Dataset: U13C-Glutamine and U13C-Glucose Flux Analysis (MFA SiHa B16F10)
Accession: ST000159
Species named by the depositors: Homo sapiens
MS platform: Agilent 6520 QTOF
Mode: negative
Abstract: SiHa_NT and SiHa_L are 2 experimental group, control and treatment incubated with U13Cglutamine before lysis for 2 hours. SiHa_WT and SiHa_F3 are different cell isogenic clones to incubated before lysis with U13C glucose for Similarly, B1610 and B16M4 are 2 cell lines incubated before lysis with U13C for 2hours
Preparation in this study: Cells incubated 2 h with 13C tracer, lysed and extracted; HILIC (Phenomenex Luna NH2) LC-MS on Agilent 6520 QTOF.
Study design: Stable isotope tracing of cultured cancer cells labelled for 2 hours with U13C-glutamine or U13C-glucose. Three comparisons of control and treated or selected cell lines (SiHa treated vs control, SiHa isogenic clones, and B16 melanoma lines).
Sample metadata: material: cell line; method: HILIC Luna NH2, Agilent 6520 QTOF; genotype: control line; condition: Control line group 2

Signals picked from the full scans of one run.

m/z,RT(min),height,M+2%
272.103,32.37,1.2e3,-
264.008,32.40,1.2e3,-
138.937,32.43,1.1e3,-
412.822,32.47,1.2e3,-
176.980,32.48,1.3e3,-
176.927,32.53,1.5e3,-
409.239,32.55,1.3e3,-
195.033,32.57,1.3e3,-
194.929,32.58,3.1e3,-
173.077,32.58,1.2e3,-
465.147,32.60,1.2e3,-
196.994,32.67,1.3e3,-
297.029,32.68,1.2e3,-
332.271,32.68,1.2e3,-
233.046,32.70,2.6e3,-
176.983,32.70,1.2e3,-
312.904,32.72,1.5e3,-
334.144,32.73,1.4e3,-
473.845,32.75,1.3e3,-
534.808,32.83,1.2e3,-
465.163,32.93,1.2e3,-
259.922,33.00,1.4e3,-
358.880,33.10,1.2e3,-
194.930,33.12,3.1e3,-
211.077,33.12,2.1e3,-
318.148,33.17,1.1e3,-
285.048,33.20,2.6e3,-
259.924,33.22,1.2e3,-
465.161,33.23,1.5e3,-
194.905,33.27,2.8e3,-
380.905,33.27,1.4e3,-
234.923,33.28,1.9e3,-
465.150,33.30,1.3e3,-
195.034,33.33,1.3e3,-
194.938,33.35,3.4e3,-
291.100,33.35,1.5e3,-
439.876,33.37,1.2e3,-
177.041,33.45,2.7e3,-
233.048,33.47,2.5e3,-
332.268,33.48,1.3e3,-
312.906,33.50,1.5e3,-
465.157,33.50,1.3e3,-
270.882,33.52,1.2e3,-
235.182,33.53,1.2e3,-
194.931,33.57,3.5e3,-
291.100,33.57,1.4e3,-
345.013,33.57,1.3e3,-
286.912,33.63,2.9e3,-
259.921,33.65,1.2e3,-
194.905,33.67,2.4e3,-
285.046,33.72,2.9e3,-
414.871,33.72,1.5e3,-
409.241,33.73,1.2e3,-
465.160,33.77,1.5e3,-
398.861,33.78,1.6e3,-
177.043,33.80,2.3e3,-
211.076,33.80,2.1e3,-
176.931,33.82,1.2e3,-
806.988,33.85,1.7e3,-
194.929,33.90,3.5e3,-
227.201,33.92,2.3e3,-
417.074,33.93,1.7e3,-
176.928,33.93,1.4e3,-
288.910,33.93,1.3e3,-
327.025,33.93,1.2e3,-
194.904,34.00,2.8e3,-
406.161,34.02,1.6e3,-
274.881,34.07,1.6e3,-
194.936,34.10,3.6e3,-
409.240,34.17,1.4e3,-
120.035,34.18,1.2e3,-
414.875,34.23,1.4e3,-
146.028,34.25,2.5e3,-
406.159,34.25,1.5e3,-
334.144,34.25,1.3e3,-
202.054,34.30,1.3e3,-
194.929,34.32,3.3e3,-
249.034,34.33,2.4e3,-
465.153,34.33,1.5e3,-
261.057,34.35,1.4e3,-
398.863,34.38,1.4e3,-
290.062,34.50,1.2e3,-
249.034,34.58,2.2e3,-
270.882,34.65,1.2e3,-
330.916,34.67,1.2e3,-
254.906,34.70,1.5e3,-
465.155,34.70,1.4e3,-
249.036,34.72,2.2e3,-
254.955,34.72,1.1e3,-
318.150,34.73,1.1e3,-
194.929,34.78,3.4e3,-
406.161,34.78,1.4e3,-
312.987,34.87,1.3e3,-
194.937,34.93,3.2e3,-
